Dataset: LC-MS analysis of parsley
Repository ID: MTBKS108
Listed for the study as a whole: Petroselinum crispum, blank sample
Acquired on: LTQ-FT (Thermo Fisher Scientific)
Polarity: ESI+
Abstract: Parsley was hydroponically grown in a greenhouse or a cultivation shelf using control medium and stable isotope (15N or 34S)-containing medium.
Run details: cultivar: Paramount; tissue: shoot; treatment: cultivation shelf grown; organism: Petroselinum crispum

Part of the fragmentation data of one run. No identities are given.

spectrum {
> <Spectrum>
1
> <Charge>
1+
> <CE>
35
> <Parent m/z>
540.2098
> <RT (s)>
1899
166.9989 / 74; 239.0863 / 21; 256.1088 / 663; 256.9766 / 21; 274.0956 / 999; 292.1541 / 152; 343.1064 / 34; 377.1866 / 52; 378.0394 / 20; 453.4940 / 33
454.1630 / 21; 504.1373 / 74; 522.1397 / 849; 531.1182 / 22
}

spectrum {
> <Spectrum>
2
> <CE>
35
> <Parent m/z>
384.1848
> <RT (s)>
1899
115.0853 / 106; 168.8871 / 107; 176.9285 / 292; 179.2071 / 122; 187.1584 / 329; 204.9601 / 530; 221.8150 / 204; 223.0747 / 172; 235.1264 / 83; 241.0495 / 116
245.0819 / 119; 249.0858 / 150; 252.1531 / 312; 258.7173 / 378; 288.8546 / 103; 295.0440 / 945; 302.8570 / 214; 313.3460 / 97; 317.3159 / 87; 321.6940 / 113
338.8039 / 254; 346.7722 / 96; 349.1266 / 178; 354.2211 / 108; 364.0968 / 162; 366.3759 / 999; 367.2833 / 237; 375.1135 / 369
}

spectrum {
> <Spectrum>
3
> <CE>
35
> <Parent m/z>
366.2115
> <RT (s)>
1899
115.0579 / 28; 118.0561 / 83; 123.1617 / 27; 133.1029 / 102; 145.0190 / 20; 158.9044 / 67; 168.9991 / 57; 186.9610 / 38; 203.0667 / 22; 204.1047 / 107
232.0831 / 21; 234.0154 / 38; 235.0599 / 42; 253.1154 / 21; 300.0948 / 22; 301.9488 / 21; 306.0840 / 29; 320.1556 / 58; 321.0613 / 36; 330.2592 / 121
336.1497 / 37; 340.3502 / 24; 347.3328 / 37; 348.2604 / 999; 349.2450 / 47; 351.8087 / 25; 357.2016 / 34
}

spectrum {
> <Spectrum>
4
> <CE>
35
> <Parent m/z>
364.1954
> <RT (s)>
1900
116.0919 / 248; 131.1110 / 435; 139.1857 / 107; 167.0340 / 999; 185.1341 / 449; 201.1383 / 525; 202.2337 / 336; 203.1324 / 83; 216.0548 / 141; 217.0696 / 101
240.1180 / 63; 275.1075 / 121; 283.0355 / 87; 293.2122 / 86; 311.1977 / 192; 318.1731 / 277; 319.1890 / 67; 320.1942 / 88; 334.1202 / 112; 336.7843 / 103
340.1757 / 73; 341.8198 / 68; 344.0067 / 86; 345.1953 / 477; 346.1419 / 918; 347.1989 / 262; 355.0324 / 392; 355.7593 / 62
}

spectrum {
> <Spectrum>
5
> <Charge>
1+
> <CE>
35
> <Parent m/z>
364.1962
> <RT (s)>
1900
116.0058 / 349; 121.0708 / 243; 131.0977 / 472; 133.0641 / 106; 139.1015 / 117; 149.0430 / 187; 166.9556 / 999; 185.0161 / 525; 201.0492 / 363; 202.0392 / 248
216.1889 / 103; 243.1076 / 85; 273.9083 / 126; 275.0693 / 101; 304.1121 / 119; 311.2440 / 86; 318.2522 / 116; 319.2729 / 146; 320.1669 / 75; 321.2487 / 111
328.1960 / 93; 334.1615 / 106; 337.2279 / 133; 345.3073 / 588; 346.2521 / 818; 347.2104 / 359; 352.1220 / 98; 355.3639 / 141
}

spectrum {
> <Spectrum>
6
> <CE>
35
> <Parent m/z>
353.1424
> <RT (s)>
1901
182.0768 / 28; 231.0062 / 26; 249.0101 / 40; 317.1499 / 94; 335.0998 / 999; 336.1675 / 118
}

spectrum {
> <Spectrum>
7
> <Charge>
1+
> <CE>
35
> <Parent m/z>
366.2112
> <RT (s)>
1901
115.0404 / 46; 118.0236 / 37; 133.0586 / 116; 151.1707 / 34; 158.9517 / 75; 167.1084 / 44; 169.0286 / 58; 189.1477 / 27; 204.1027 / 57; 233.9891 / 32
235.2279 / 22; 264.0927 / 36; 276.1535 / 21; 291.1403 / 29; 306.9526 / 27; 312.2001 / 40; 320.2029 / 25; 330.2361 / 151; 336.0282 / 49; 348.1942 / 999
348.9989 / 38; 350.9276 / 24; 354.9673 / 23; 357.0478 / 23
}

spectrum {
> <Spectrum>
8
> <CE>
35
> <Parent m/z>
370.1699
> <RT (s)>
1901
144.8817 / 45; 153.9246 / 27; 173.0036 / 120; 191.0515 / 419; 203.1091 / 47; 208.1934 / 128; 209.1062 / 27; 248.8900 / 47; 279.9827 / 26; 281.0876 / 84
288.9946 / 48; 299.1735 / 238; 306.8925 / 113; 324.2175 / 31; 325.0574 / 30; 326.2027 / 27; 327.2327 / 55; 328.1931 / 63; 334.4010 / 175; 335.1547 / 999
338.6662 / 30; 339.3639 / 29; 341.2685 / 55; 351.0999 / 372; 352.2234 / 574; 352.8874 / 834; 360.6600 / 140; 361.4016 / 48
}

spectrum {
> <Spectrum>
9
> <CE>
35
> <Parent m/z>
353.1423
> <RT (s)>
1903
231.0427 / 25; 249.0128 / 45; 317.0925 / 70; 335.1110 / 999; 336.2100 / 130
}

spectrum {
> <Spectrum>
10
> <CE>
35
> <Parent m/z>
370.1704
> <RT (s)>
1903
172.1934 / 29; 173.0783 / 60; 185.0358 / 24; 191.0474 / 368; 203.0661 / 71; 207.1470 / 106; 208.1760 / 88; 266.2267 / 23; 281.1962 / 40; 288.3278 / 30
289.0069 / 27; 299.0909 / 192; 306.7775 / 133; 309.2330 / 27; 317.0511 / 25; 324.1433 / 43; 325.0492 / 25; 326.1926 / 23; 327.1453 / 29; 333.9509 / 50
335.0279 / 999; 341.2530 / 88; 342.1472 / 28; 345.1391 / 24; 351.1925 / 270; 352.1177 / 366; 352.9571 / 834; 361.6932 / 36
}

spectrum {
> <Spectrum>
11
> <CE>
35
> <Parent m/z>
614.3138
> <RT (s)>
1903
297.6997 / 89; 336.9509 / 60; 349.6964 / 76; 368.2585 / 122; 406.0991 / 514; 431.4841 / 111; 437.4317 / 73; 440.0929 / 83; 450.0933 / 144; 451.5141 / 66
452.1952 / 123; 474.4725 / 94; 476.2508 / 114; 535.3961 / 110; 545.8638 / 85; 547.3122 / 286; 548.4033 / 140; 554.9582 / 63; 562.2130 / 161; 568.5446 / 90
569.2333 / 70; 571.9361 / 178; 578.3750 / 309; 587.6643 / 215; 592.2335 / 171; 596.2336 / 999; 601.7869 / 83; 606.7122 / 94
}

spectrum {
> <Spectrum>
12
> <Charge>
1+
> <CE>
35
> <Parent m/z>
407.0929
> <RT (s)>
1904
226.0156 / 33; 244.0228 / 33; 318.1254 / 31; 321.0806 / 27; 361.2083 / 20; 363.1578 / 999; 388.2406 / 26; 389.1950 / 81
}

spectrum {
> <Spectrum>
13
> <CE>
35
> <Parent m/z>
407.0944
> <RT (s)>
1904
318.1178 / 32; 321.2504 / 31; 363.1309 / 999; 388.3000 / 25; 389.2812 / 64
}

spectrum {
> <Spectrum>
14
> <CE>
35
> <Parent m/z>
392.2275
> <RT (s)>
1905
149.0112 / 31; 167.0490 / 35; 245.0931 / 999; 262.9980 / 186; 317.1622 / 58; 347.1816 / 69; 348.2821 / 116; 374.2126 / 51
}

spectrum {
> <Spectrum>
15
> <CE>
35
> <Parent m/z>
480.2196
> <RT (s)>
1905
248.1060 / 110; 333.1867 / 51; 377.3229 / 575; 395.1538 / 999
}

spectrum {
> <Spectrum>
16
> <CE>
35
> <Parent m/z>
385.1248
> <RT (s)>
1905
173.0799 / 60; 182.0815 / 63; 205.1859 / 96; 222.2177 / 96; 223.1048 / 245; 245.0891 / 73; 252.1438 / 68; 259.1998 / 175; 261.0864 / 65; 294.9999 / 166
295.9885 / 160; 302.6772 / 57; 308.2049 / 90; 319.8432 / 89; 321.0967 / 112; 324.3098 / 50; 329.0578 / 50; 336.8962 / 57; 339.1727 / 180; 340.0877 / 82
341.2144 / 269; 343.8421 / 92; 349.2824 / 74; 350.2022 / 93; 354.8845 / 151; 362.0763 / 69; 367.2788 / 999; 369.8974 / 71
}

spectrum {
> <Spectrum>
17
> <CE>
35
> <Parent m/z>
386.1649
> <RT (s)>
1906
121.0437 / 130; 127.0354 / 24; 178.9640 / 61; 212.9779 / 205; 228.9922 / 80; 230.9867 / 554; 265.1519 / 35; 315.0935 / 37; 333.1580 / 421; 340.2671 / 22
341.1125 / 26; 350.1640 / 93; 350.9708 / 999; 368.2277 / 89; 368.9720 / 115
}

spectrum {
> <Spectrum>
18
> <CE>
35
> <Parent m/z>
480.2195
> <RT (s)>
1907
248.1154 / 97; 333.2015 / 45; 377.2887 / 522; 395.1421 / 999
}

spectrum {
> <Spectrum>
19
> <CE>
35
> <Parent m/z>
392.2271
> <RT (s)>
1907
148.9560 / 24; 166.9914 / 54; 245.0973 / 999; 263.1361 / 198; 317.2015 / 43; 347.1324 / 22; 348.2219 / 195; 374.1736 / 71
}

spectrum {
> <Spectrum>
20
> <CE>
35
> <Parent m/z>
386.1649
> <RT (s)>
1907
121.0093 / 205; 179.1820 / 44; 213.0559 / 271; 228.9801 / 125; 231.0757 / 637; 265.0445 / 20; 315.0673 / 42; 333.0023 / 750; 341.1495 / 26; 350.4132 / 243
351.0149 / 999; 368.2856 / 68; 368.9663 / 131
}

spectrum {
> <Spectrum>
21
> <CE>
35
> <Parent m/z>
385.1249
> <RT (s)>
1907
176.9789 / 62; 204.0311 / 139; 205.0815 / 262; 205.9138 / 75; 223.1013 / 316; 245.2857 / 119; 249.0246 / 84; 252.1822 / 119; 257.0713 / 63; 259.1230 / 485
259.9592 / 95; 261.2191 / 70; 271.1949 / 145; 289.1639 / 87; 294.9055 / 307; 295.9174 / 258; 308.1519 / 78; 339.0623 / 228; 339.9792 / 141; 341.2254 / 461
349.1655 / 69; 349.9828 / 75; 357.3643 / 106; 366.1855 / 279; 367.1949 / 999; 368.1692 / 128; 375.3030 / 122; 376.6948 / 61
}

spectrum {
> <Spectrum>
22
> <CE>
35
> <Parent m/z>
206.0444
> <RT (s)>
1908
160.0614 / 25; 187.9360 / 999
}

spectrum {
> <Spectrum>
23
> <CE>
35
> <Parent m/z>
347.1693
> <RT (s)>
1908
108.9881 / 24; 125.0217 / 41; 127.0192 / 61; 138.9833 / 180; 143.0480 / 26; 157.0258 / 82; 167.0003 / 129; 172.9931 / 32; 185.0570 / 436; 191.0503 / 27
203.0314 / 29; 215.0687 / 22; 232.9978 / 28; 236.0182 / 55; 285.1978 / 29; 287.1627 / 284; 288.2961 / 27; 301.2537 / 53; 303.1534 / 39; 305.2334 / 461
311.2479 / 138; 316.1132 / 28; 317.2550 / 88; 329.2870 / 999; 330.2386 / 28; 333.0124 / 23; 337.2639 / 22
}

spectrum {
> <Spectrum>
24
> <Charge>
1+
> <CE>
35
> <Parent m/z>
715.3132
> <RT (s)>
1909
357.3608 / 188; 363.2033 / 174; 369.2676 / 999; 380.2623 / 68; 407.1438 / 317; 421.1972 / 91; 427.5232 / 125; 429.1084 / 178; 429.7171 / 60; 448.7874 / 113
467.5363 / 71; 471.2770 / 164; 501.2786 / 50; 506.2625 / 72; 512.5103 / 97; 520.2386 / 160; 525.2044 / 53; 553.3714 / 151; 602.7454 / 120; 627.0033 / 133
629.6469 / 105; 650.0181 / 72; 679.1964 / 130; 686.3688 / 182; 691.4043 / 155; 695.9938 / 63; 697.4639 / 412; 701.2852 / 60
}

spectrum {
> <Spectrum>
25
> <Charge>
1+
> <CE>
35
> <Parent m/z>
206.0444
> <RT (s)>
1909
187.9810 / 999
}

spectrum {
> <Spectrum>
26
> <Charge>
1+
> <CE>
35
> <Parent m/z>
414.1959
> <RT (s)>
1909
120.8909 / 235; 166.0923 / 173; 169.0784 / 228; 187.0633 / 126; 203.2287 / 89; 213.0571 / 501; 216.9108 / 85; 229.0729 / 334; 231.0864 / 999; 234.2950 / 73
235.0250 / 155; 246.9046 / 70; 249.1402 / 103; 251.0454 / 110; 252.1446 / 163; 285.2170 / 87; 301.2363 / 132; 315.0752 / 132; 333.2372 / 315; 351.0150 / 324
368.0059 / 101; 369.3455 / 101; 370.2477 / 90; 378.6966 / 77; 385.8446 / 127; 396.3930 / 933; 399.1738 / 68; 404.7245 / 65
}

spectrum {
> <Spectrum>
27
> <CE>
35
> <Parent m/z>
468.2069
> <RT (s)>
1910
149.0752 / 122; 156.1140 / 57; 167.0561 / 246; 230.9421 / 84; 248.8878 / 108; 284.1220 / 69; 286.1204 / 59; 287.9866 / 54; 305.8680 / 161; 329.1113 / 110
336.3941 / 54; 347.1671 / 999; 379.2243 / 126; 388.4726 / 66; 395.7836 / 74; 396.4124 / 131; 397.1610 / 603; 404.4335 / 51; 405.3341 / 72; 408.2644 / 57
413.8958 / 88; 414.8599 / 457; 422.3347 / 123; 432.3018 / 341; 433.1146 / 221; 449.6618 / 167; 450.3919 / 189; 458.8793 / 75
}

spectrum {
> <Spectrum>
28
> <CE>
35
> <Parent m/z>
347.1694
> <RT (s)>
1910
120.9472 / 21; 125.0400 / 26; 126.9744 / 91; 139.0252 / 174; 143.1036 / 28; 148.9689 / 28; 157.0970 / 107; 167.0717 / 100; 185.0138 / 316; 191.1474 / 51
285.1896 / 27; 287.2063 / 221; 288.2914 / 22; 297.0361 / 22; 301.2469 / 39; 305.1552 / 377; 311.2056 / 196; 317.1938 / 55; 329.0573 / 999; 330.0101 / 22
338.2402 / 40
}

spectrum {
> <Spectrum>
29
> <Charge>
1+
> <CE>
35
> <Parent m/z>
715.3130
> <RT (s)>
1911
283.0354 / 90; 286.8637 / 63; 336.3341 / 120; 369.3099 / 999; 407.0918 / 202; 421.3107 / 145; 447.3170 / 71; 466.5363 / 128; 484.7874 / 80; 542.0711 / 81
550.3953 / 117; 552.8997 / 64; 570.6270 / 153; 593.1642 / 76; 595.3087 / 67; 610.1989 / 72; 627.4464 / 56; 636.5971 / 231; 641.4755 / 118; 672.1054 / 56
677.5261 / 79; 678.4134 / 77; 679.2448 / 256; 681.8509 / 97; 685.3973 / 186; 695.5021 / 89; 696.3342 / 211; 697.3077 / 438
}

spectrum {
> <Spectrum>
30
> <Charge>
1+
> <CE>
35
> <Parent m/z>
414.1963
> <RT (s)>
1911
120.9828 / 182; 148.1127 / 104; 166.1447 / 100; 168.9502 / 227; 213.0677 / 690; 229.0285 / 136; 231.0652 / 967; 235.0856 / 143; 248.8163 / 106; 252.1178 / 258
298.2135 / 88; 301.1713 / 101; 315.1553 / 152; 332.8674 / 646; 347.1771 / 104; 349.8185 / 119; 350.8690 / 694; 368.3354 / 116; 370.1980 / 154; 373.0735 / 136
378.3978 / 89; 382.2987 / 122; 383.8201 / 129; 386.0923 / 96; 396.3286 / 999; 397.0162 / 184; 404.9889 / 451; 407.7129 / 141
}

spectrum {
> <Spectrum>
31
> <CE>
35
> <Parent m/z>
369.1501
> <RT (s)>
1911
161.0967 / 122; 171.0180 / 56; 177.1678 / 49; 185.0381 / 154; 189.0467 / 54; 203.1678 / 148; 205.1680 / 56; 206.1013 / 140; 207.1653 / 999; 265.1948 / 45
273.2699 / 54; 287.9979 / 129; 291.1699 / 48; 308.9958 / 56; 315.1892 / 77; 315.8269 / 78; 322.6672 / 75; 323.3459 / 58; 324.3182 / 51; 327.1673 / 95
328.3058 / 50; 333.0387 / 118; 333.8781 / 77; 341.1290 / 364; 346.2338 / 98; 351.2824 / 497; 352.2124 / 304; 360.3276 / 134
}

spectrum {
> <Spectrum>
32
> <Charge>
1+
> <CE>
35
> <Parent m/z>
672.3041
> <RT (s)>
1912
320.3285 / 157; 345.8914 / 118; 363.0530 / 89; 402.6732 / 96; 458.3159 / 148; 489.1685 / 111; 492.6783 / 120; 493.4414 / 115; 496.3276 / 95; 498.5932 / 106
504.0019 / 276; 509.6547 / 93; 510.7267 / 85; 552.7736 / 221; 563.9501 / 112; 575.8367 / 131; 580.2596 / 130; 581.5130 / 94; 589.5438 / 94; 601.5682 / 118
605.0563 / 88; 605.8460 / 89; 627.2564 / 154; 629.0928 / 225; 630.0201 / 245; 651.1570 / 243; 653.3460 / 641; 654.4038 / 999
}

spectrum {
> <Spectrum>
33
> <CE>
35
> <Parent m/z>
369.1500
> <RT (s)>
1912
160.9161 / 62; 163.1633 / 66; 171.0244 / 56; 185.0430 / 244; 189.0855 / 101; 203.1335 / 150; 206.2495 / 190; 207.0971 / 999; 273.2414 / 42; 287.3463 / 48
302.0715 / 44; 307.3281 / 46; 309.3154 / 42; 316.3490 / 35; 323.2486 / 74; 324.3485 / 90; 325.1120 / 74; 326.3303 / 43; 327.2726 / 158; 328.2355 / 54
333.4117 / 69; 338.1334 / 42; 341.2883 / 374; 348.9770 / 34; 350.2508 / 217; 351.1012 / 774; 352.1440 / 212; 360.1536 / 162
}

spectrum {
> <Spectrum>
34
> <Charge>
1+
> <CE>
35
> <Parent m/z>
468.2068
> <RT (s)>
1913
149.0334 / 141; 167.1545 / 351; 218.0067 / 42; 231.1263 / 192; 233.0833 / 44; 248.9292 / 99; 289.0654 / 74; 306.2524 / 64; 317.2321 / 107; 329.1141 / 102
347.2127 / 999; 354.9365 / 44; 378.4196 / 103; 379.1154 / 173; 397.2041 / 764; 404.9466 / 45; 414.8558 / 919; 418.1569 / 53; 432.1023 / 180; 432.7497 / 304
439.0281 / 65; 440.3711 / 101; 442.7029 / 51; 449.2804 / 90; 450.2668 / 307; 451.4713 / 82; 454.0814 / 83; 459.8160 / 50
}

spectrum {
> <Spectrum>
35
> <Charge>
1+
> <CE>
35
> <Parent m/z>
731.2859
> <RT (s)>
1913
248.2694 / 284; 261.1512 / 190; 271.0629 / 210; 288.1323 / 213; 296.1619 / 167; 305.3175 / 179; 338.2491 / 167; 356.2603 / 477; 357.2042 / 419; 374.1429 / 723
383.1523 / 213; 401.0716 / 196; 419.1866 / 606; 423.0604 / 403; 447.6503 / 193; 505.3568 / 242; 554.4790 / 360; 555.2746 / 155; 596.3677 / 233; 598.3851 / 261
625.4109 / 609; 641.4941 / 197; 686.4834 / 350; 711.6648 / 393; 712.5849 / 713; 713.2857 / 999; 714.0839 / 360; 722.6185 / 563
}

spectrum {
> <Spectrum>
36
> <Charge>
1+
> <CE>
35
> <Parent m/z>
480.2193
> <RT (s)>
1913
248.1472 / 75; 249.1664 / 22; 333.1608 / 50; 377.2971 / 405; 378.2880 / 209; 395.1377 / 999; 396.1565 / 358
}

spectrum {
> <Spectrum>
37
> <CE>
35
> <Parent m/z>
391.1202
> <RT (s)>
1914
149.0138 / 31; 205.1811 / 21; 305.2078 / 53; 347.1789 / 999; 373.2625 / 21
}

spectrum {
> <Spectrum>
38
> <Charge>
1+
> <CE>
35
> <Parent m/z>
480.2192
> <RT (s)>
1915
248.1152 / 81; 249.1449 / 22; 333.1446 / 43; 377.2686 / 451; 378.2535 / 196; 395.1274 / 999; 396.1904 / 329
}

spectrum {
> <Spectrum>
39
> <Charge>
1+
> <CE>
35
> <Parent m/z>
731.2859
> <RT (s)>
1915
222.2402 / 170; 338.1189 / 172; 341.1991 / 200; 348.1042 / 250; 357.2365 / 525; 392.2312 / 136; 393.3199 / 178; 401.2049 / 186; 419.2045 / 612; 419.8366 / 423
474.3832 / 250; 532.4648 / 185; 533.5584 / 169; 536.1439 / 184; 544.4272 / 205; 546.2015 / 224; 554.2325 / 404; 555.1501 / 391; 568.2586 / 154; 569.2265 / 428
610.0344 / 179; 625.6135 / 196; 641.2620 / 137; 669.1672 / 267; 710.7490 / 154; 712.2636 / 999; 713.2136 / 389; 713.9836 / 141
}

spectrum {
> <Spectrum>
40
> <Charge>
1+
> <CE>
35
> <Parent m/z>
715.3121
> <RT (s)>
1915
286.9950 / 97; 296.9319 / 135; 310.2776 / 67; 339.1999 / 100; 353.1581 / 146; 369.2792 / 999; 370.0641 / 450; 454.5557 / 270; 478.3068 / 94; 488.1838 / 192
500.5653 / 67; 543.5063 / 87; 571.3070 / 247; 574.4326 / 76; 584.3929 / 83; 587.1387 / 144; 595.1684 / 336; 623.1972 / 206; 628.4400 / 138; 649.3199 / 215
662.4916 / 146; 670.3753 / 120; 679.5452 / 80; 689.6996 / 458; 695.2197 / 174; 697.4520 / 319; 698.1047 / 293; 698.7490 / 195
}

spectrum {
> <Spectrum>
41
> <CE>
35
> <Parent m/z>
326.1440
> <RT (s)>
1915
145.0677 / 23; 205.0878 / 130; 211.1368 / 29; 213.1774 / 44; 231.0783 / 43; 248.9790 / 905; 268.1203 / 209; 269.1648 / 999; 270.2587 / 133; 290.9487 / 46
298.1338 / 25; 307.8461 / 59; 308.7194 / 547; 317.1513 / 35
}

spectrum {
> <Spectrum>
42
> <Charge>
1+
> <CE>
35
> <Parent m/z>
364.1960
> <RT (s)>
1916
121.0513 / 169; 122.0641 / 61; 139.1246 / 235; 140.0342 / 160; 149.0000 / 116; 157.0779 / 57; 166.9525 / 999; 168.0914 / 621; 184.9507 / 924; 186.0580 / 456
189.1955 / 81; 202.0804 / 93; 203.1108 / 181; 249.2251 / 75; 259.1536 / 60; 267.1682 / 68; 275.2343 / 60; 298.0315 / 67; 311.1489 / 88; 319.2574 / 116
321.1664 / 56; 329.2185 / 73; 335.0530 / 81; 337.2084 / 81; 347.2354 / 500; 348.1599 / 219; 355.8979 / 111; 356.7083 / 70
}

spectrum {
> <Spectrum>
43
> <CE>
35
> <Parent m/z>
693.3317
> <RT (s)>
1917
212.0405 / 100; 369.4403 / 119; 370.8358 / 110; 417.3178 / 121; 419.2854 / 92; 424.8909 / 219; 468.2361 / 179; 480.9726 / 254; 493.5593 / 147; 513.5117 / 174
515.0402 / 96; 517.0826 / 279; 531.6094 / 425; 540.6785 / 145; 541.6100 / 83; 542.5385 / 102; 555.8673 / 296; 558.1151 / 385; 560.8787 / 122; 564.6856 / 164
602.4547 / 188; 644.2310 / 137; 648.0838 / 102; 649.5054 / 233; 660.9108 / 265; 674.5558 / 315; 675.3734 / 999; 683.7972 / 89
}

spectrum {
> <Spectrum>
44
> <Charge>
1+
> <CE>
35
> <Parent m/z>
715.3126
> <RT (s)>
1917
211.1113 / 74; 279.1260 / 101; 336.0304 / 85; 369.2106 / 999; 370.2242 / 496; 400.3109 / 108; 401.2251 / 150; 422.2965 / 81; 432.5059 / 89; 461.4562 / 164
468.0615 / 108; 508.0948 / 68; 521.2404 / 120; 525.5681 / 75; 553.5438 / 158; 554.2750 / 256; 561.7162 / 149; 585.0192 / 83; 593.2364 / 287; 596.1172 / 95
597.8482 / 260; 602.3894 / 77; 640.6730 / 136; 652.2010 / 105; 663.1927 / 119; 672.2399 / 128; 698.0624 / 754; 699.5848 / 99
}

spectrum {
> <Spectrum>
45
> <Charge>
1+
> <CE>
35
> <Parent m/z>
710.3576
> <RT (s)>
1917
314.3268 / 77; 351.0067 / 83; 401.2826 / 142; 402.2668 / 99; 407.3497 / 166; 416.0916 / 213; 466.2414 / 150; 479.2639 / 90; 480.9873 / 144; 494.2673 / 82
523.0836 / 197; 525.9060 / 99; 571.5928 / 129; 620.3041 / 172; 621.7043 / 76; 624.4659 / 107; 635.1981 / 172; 638.3477 / 999; 639.2900 / 752; 644.0772 / 203
646.0801 / 439; 657.9749 / 145; 658.8108 / 419; 665.6136 / 125; 674.4479 / 90; 691.9874 / 882; 692.9324 / 238; 696.1409 / 432
}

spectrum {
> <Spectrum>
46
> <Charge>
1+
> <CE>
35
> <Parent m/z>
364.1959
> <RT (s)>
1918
122.0563 / 55; 127.0634 / 50; 139.0887 / 267; 140.0922 / 137; 149.0435 / 57; 156.8176 / 53; 166.9998 / 936; 168.1137 / 500; 180.0818 / 46; 185.0019 / 999
186.0234 / 488; 189.1960 / 76; 202.1778 / 83; 203.1495 / 40; 233.1284 / 58; 267.0294 / 73; 272.1129 / 48; 287.2074 / 44; 288.3138 / 100; 311.1408 / 41
312.1562 / 39; 319.0023 / 122; 322.2505 / 48; 329.1003 / 94; 337.1786 / 85; 346.0349 / 164; 347.0855 / 628; 348.2074 / 180
}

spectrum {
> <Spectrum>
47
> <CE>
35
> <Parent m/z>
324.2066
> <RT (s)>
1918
212.0538 / 35; 268.1382 / 999
}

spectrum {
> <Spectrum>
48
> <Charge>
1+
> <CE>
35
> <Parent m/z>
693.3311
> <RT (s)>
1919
245.2925 / 206; 311.0049 / 216; 347.1076 / 169; 413.0432 / 202; 447.2156 / 166; 480.9985 / 171; 501.4022 / 250; 509.4009 / 172; 526.2990 / 250; 531.5378 / 282
540.4036 / 167; 546.1606 / 331; 558.2907 / 173; 565.3966 / 225; 571.5181 / 227; 604.7887 / 164; 613.3613 / 287; 618.2903 / 278; 619.4042 / 194; 628.7707 / 329
631.4349 / 667; 638.8574 / 185; 671.1170 / 207; 675.0997 / 999; 675.9667 / 259; 676.6535 / 180; 680.0773 / 689; 681.1983 / 658
}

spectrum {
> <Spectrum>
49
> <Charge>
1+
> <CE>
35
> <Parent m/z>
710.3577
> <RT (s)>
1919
384.1968 / 222; 401.2809 / 333; 407.3506 / 556; 424.9498 / 237; 452.2666 / 261; 468.0089 / 442; 503.6545 / 340; 505.3126 / 780; 518.3469 / 268; 528.2779 / 222
538.6715 / 315; 544.8231 / 246; 547.5804 / 400; 549.5439 / 280; 573.1177 / 377; 578.4201 / 232; 621.0125 / 321; 622.3122 / 432; 637.7292 / 999; 644.3309 / 873
650.6100 / 836; 651.8973 / 548; 652.8848 / 337; 654.4020 / 466; 666.8559 / 260; 668.1055 / 618; 674.2005 / 646; 692.0344 / 770
}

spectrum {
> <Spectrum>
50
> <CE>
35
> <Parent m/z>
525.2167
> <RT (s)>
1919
226.8718 / 25; 306.0390 / 46; 327.2328 / 182; 342.2430 / 89; 345.1027 / 384; 349.0576 / 91; 362.6650 / 32; 363.2957 / 138; 390.6924 / 56; 391.9407 / 74
393.1993 / 135; 395.2123 / 50; 396.0374 / 26; 406.2837 / 36; 435.3212 / 26; 438.9888 / 32; 463.2156 / 59; 464.1365 / 28; 471.2682 / 126; 474.8311 / 44
479.2896 / 73; 481.1971 / 81; 489.0608 / 134; 494.5565 / 31; 506.6547 / 139; 507.3058 / 999; 515.7763 / 104; 516.7455 / 33
}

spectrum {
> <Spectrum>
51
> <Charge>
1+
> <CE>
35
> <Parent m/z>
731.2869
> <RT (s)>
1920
226.9746 / 304; 341.1971 / 186; 378.1796 / 218; 382.4570 / 165; 383.8799 / 148; 403.3057 / 131; 420.0602 / 276; 422.4366 / 145; 429.1954 / 141; 471.3984 / 188
533.5850 / 300; 543.2848 / 123; 556.3785 / 135; 574.4250 / 857; 591.6699 / 133; 600.2053 / 519; 609.3116 / 191; 612.0737 / 139; 628.7707 / 156; 638.9099 / 417
639.6325 / 164; 669.5165 / 148; 673.4666 / 173; 697.5650 / 257; 706.5364 / 554; 714.3980 / 999; 718.9986 / 410; 720.2979 / 266
}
